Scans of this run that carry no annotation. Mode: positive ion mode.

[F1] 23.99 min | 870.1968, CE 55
102.0042 77
145.8392 79
190.1048 85
207.9800 92
424.7309 88
598.4886 100

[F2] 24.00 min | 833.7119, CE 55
69.8853 76
121.0326 72
386.8671 79
751.4921 100

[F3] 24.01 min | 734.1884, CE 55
52.0426 73
60.4475 72
63.4623 89
90.7616 100
91.8508 90
95.2053 88
99.4320 84
107.1846 98
113.7666 94
114.6856 86
217.3200 95
305.6146 94
351.0385 92
487.9333 95

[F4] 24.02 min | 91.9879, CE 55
53.2350 100
73.9892 100

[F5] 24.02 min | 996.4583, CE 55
123.9328 81
247.8115 100
950.9849 83
966.2429 89

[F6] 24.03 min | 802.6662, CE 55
187.8420 95
189.0099 91
402.8864 88
407.1680 89
472.8817 97
495.1019 100
587.2381 90
658.8694 96
758.7384 99

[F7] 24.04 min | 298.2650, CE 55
114.9514 97
175.9705 90
211.1745 100
228.7484 96

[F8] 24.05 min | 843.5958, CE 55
367.3835 73
391.3886 81
515.9536 100
615.0189 82

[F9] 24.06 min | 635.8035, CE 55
54.9657 77
66.0038 77
167.1950 96
189.8729 81
288.8881 100
513.2437 96

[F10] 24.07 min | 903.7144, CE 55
82.9752 67
87.9900 67
93.9872 60
164.1379 70
468.1162 86
796.9780 73
874.4492 100

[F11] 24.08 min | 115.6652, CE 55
50.5635 86
77.5129 95
79.1580 91
85.4293 93
87.4811 89
91.9059 79
114.0283 100

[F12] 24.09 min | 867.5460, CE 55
118.0329 59
284.1863 72
328.8819 71
515.9592 66
760.9211 73
864.7678 100

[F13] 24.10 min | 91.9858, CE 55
52.9198 100
61.3941 85
70.9589 92
80.6023 87
89.3700 96

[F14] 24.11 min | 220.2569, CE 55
51.9905 88
103.6500 100

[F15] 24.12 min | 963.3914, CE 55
67.9287 82
80.0748 89
108.0159 81
125.0169 82
208.2121 98
507.7881 100
663.5115 94

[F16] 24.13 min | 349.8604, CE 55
51.9296 64
72.2402 91
72.8839 76
117.4090 85
150.4246 98
153.6502 86
162.6547 93
164.3587 96
290.3295 100

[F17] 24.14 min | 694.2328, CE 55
164.2008 92
261.8806 84
364.6744 100
580.4040 91

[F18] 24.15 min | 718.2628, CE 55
89.9297 99
130.8776 92
362.2932 97
378.9709 95
496.5690 96
527.6431 100

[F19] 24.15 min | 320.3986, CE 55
71.3135 86
73.0383 70
81.2535 77
190.4929 80
197.1386 84
241.1509 100

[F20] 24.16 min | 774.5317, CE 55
74.9549 85
90.0653 84
131.9103 100
252.8998 97
326.6544 92

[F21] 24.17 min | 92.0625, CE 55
89.1406 100

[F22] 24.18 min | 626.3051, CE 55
59.0472 62
87.9275 75
328.3671 83
402.7205 100

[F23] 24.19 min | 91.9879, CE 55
56.8356 76
61.9850 100
62.6398 82
69.0996 92
85.2849 90
90.1237 74

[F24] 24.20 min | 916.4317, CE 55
79.0305 74
104.1229 82
160.9982 69
311.9293 76
529.0269 82
617.5469 83
751.7839 100

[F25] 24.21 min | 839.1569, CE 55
166.9942 75
277.3175 82
778.1977 100
825.5411 89

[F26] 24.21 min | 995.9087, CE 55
102.9340 86
221.9467 85
451.5319 87
809.7372 100

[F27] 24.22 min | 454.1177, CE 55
60.2848 77
76.2094 94
103.0241 97
139.1677 95
386.4916 100

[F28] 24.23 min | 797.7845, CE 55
64.3697 90
69.7880 93
72.7509 100
100.1431 91
262.8391 100

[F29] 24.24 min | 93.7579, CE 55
52.5051 97
52.7887 92
57.1303 85
71.9140 100

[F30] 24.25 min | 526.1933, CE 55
333.7017 86
409.8623 86
419.2347 100
454.0730 92
454.2932 83

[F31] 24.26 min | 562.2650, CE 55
86.8752 88
283.7246 96
380.0855 85
414.1929 99
428.1949 100
542.4630 89

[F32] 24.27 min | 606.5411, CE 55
87.9140 88
105.0940 80
128.9455 87
143.0714 95
266.2957 86
308.8264 100
430.3218 88
528.4091 93
587.5103 91

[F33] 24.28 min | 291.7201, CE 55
62.6395 100
69.3890 88
106.2378 99
157.7858 87
288.2314 97

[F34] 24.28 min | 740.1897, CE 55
56.0296 77
63.0073 81
176.8487 100
340.0186 97
375.8976 99
410.4482 94

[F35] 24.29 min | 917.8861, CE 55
197.8194 85
391.0729 84
595.2846 94
751.0000 100

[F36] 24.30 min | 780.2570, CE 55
63.0437 88
145.0031 98
295.2834 95
320.0432 100

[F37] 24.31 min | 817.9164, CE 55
84.1119 91
100.0794 99
167.1461 82
328.8997 88
534.2887 100

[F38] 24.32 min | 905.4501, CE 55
69.2768 87
91.9876 100
96.4143 89
137.4755 88
188.5949 86
490.3222 94
790.5457 99

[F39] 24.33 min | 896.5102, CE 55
80.2703 65
86.2008 68
93.1835 63
100.4575 66
147.7741 71
260.1046 83
476.8723 100
768.6597 80

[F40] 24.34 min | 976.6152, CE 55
88.2758 86
135.6710 95
216.7037 100
498.1255 97

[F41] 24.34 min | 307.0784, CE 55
56.9078 77
91.9864 100
100.9319 91
157.1480 90
278.1120 98

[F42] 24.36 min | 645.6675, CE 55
72.9549 89
296.8467 99
398.2412 93
482.1646 93
510.2484 100

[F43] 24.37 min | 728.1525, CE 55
59.0443 71
72.0181 100
216.7855 88
242.1037 98
246.8544 96

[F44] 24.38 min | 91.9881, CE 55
65.6543 78
80.2588 83
81.7179 100

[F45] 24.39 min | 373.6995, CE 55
53.6616 82
55.1699 80
58.6755 83
68.0777 94
80.4747 91
102.3126 94
143.5138 100

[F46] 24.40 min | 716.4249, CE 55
65.2465 100
67.6755 86
76.5501 74
320.0320 86
367.0426 92
419.3859 89

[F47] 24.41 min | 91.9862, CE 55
57.9469 95
61.8826 87
64.6359 94
76.4981 100

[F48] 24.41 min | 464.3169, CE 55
50.5223 72
52.5932 100
61.4123 89
64.8353 82
64.8741 78
84.7592 88
86.3107 98
99.4048 98
124.7786 96
139.0060 86
148.2496 99
191.9748 100

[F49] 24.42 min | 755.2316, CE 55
255.8795 79
256.8161 83
462.8414 79
698.4279 100

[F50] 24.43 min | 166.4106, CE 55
75.5849 78
106.5498 81
145.8523 100

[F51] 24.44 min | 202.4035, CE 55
60.0193 93
66.1214 76
69.3198 89
73.3108 75
77.6535 92
94.9947 93
95.5333 87
154.7824 100

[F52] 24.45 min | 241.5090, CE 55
50.8971 87
56.5439 87
56.7601 99
58.7506 82
60.9323 89
68.4174 100
115.4691 96

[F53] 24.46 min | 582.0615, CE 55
55.0230 90
57.0105 90
57.9094 90
94.0816 100

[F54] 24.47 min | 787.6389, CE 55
78.0827 72
91.9846 81
111.0903 84
216.1539 91
322.0102 92
345.2665 99
476.1046 100

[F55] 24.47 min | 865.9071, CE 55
74.0038 73
97.9287 75
177.1451 80
270.7323 81
639.3128 82
650.3710 98
709.4922 100

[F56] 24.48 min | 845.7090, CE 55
92.8653 80
104.1402 94
165.8342 79
212.8201 79
381.0347 86
472.4644 87
683.1475 100

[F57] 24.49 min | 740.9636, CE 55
68.1013 76
90.0809 79
107.9737 92
314.9037 96
365.1765 92
486.5127 81
534.4568 100
543.9155 93

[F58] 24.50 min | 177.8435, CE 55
54.8655 84
56.7144 73
60.5879 80
62.3123 80
90.3802 90
95.5295 83
112.2873 100
143.5209 98
155.7431 98

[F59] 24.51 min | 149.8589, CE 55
57.8880 88
87.1157 99
94.9400 98
95.0619 97
123.8360 100

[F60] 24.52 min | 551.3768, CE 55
87.0780 76
107.1121 86
147.8990 92
342.9724 100
390.9789 90

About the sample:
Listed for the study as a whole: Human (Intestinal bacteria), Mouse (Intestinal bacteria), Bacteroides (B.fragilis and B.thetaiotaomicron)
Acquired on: Thermo Q-Exactive HF
Treatment: 13C-labelled inulin tracer
Time: 24 h
Material: microbial cells
Method: Fmoc-derivatization-LC-HRMS
Sample: sample source: mouse feces
Study: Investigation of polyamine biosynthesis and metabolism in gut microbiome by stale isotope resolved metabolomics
